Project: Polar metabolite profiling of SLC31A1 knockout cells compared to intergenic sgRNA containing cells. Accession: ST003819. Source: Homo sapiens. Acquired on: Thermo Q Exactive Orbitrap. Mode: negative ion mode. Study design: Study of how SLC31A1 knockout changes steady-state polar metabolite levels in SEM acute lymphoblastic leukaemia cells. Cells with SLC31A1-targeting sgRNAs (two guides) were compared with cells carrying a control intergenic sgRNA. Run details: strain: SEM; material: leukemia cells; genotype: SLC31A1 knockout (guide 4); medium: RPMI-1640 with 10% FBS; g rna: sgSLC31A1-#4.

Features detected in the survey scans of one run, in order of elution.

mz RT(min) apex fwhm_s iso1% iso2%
330.052 7.99 2.2e5 12 - -
131.012 7.99 2.2e5 16 - -
300.073 7.99 2.1e5 12 - -
345.047 7.99 2.1e5 13 - -
508.111 7.99 1.9e5 10 - -
466.101 7.99 1.8e5 8 - -
256.046 7.99 1.7e5 8 - -
403.061 8.01 2.4e6 22 22 16
229.976 8.01 1.7e6 16 - -
170.010 8.01 1.7e6 10 - -
389.074 8.01 1.2e6 17 - -
197.009 8.01 1.2e6 14 - -
265.056 8.01 1.2e6 29 - -
206.031 8.01 1.1e6 22 - -
262.057 8.01 1.1e6 15 - -
289.056 8.01 1.1e6 20 - -
322.059 8.01 1.0e6 15 - -
396.971 8.01 9.0e5 28 - -
245.030 8.01 8.4e5 24 - -
331.048 8.01 8.3e5 14 - -
414.049 8.01 6.6e5 10 - -
221.030 8.01 6.2e5 17 - -
403.088 8.01 4.7e5 17 - -
245.971 8.01 4.7e5 15 - -
329.052 8.01 4.4e5 25 - -
259.062 8.01 4.3e5 15 - -
389.063 8.01 3.7e5 12 - -
387.105 8.01 3.6e5 13 - -
123.009 8.01 3.5e5 20 - -
250.002 8.01 3.4e5 13 - -
394.986 8.01 3.3e5 17 - -
198.021 8.01 3.2e5 13 - -
142.015 8.01 3.0e5 12 - -
137.024 8.01 2.8e5 24 - -
157.014 8.01 2.8e5 17 - -
197.994 8.01 2.8e5 23 - -
181.014 8.01 2.7e5 28 - -
401.124 8.01 2.5e5 17 - -
108.004 8.01 2.4e5 29 - -
186.004 8.01 2.2e5 8 - -
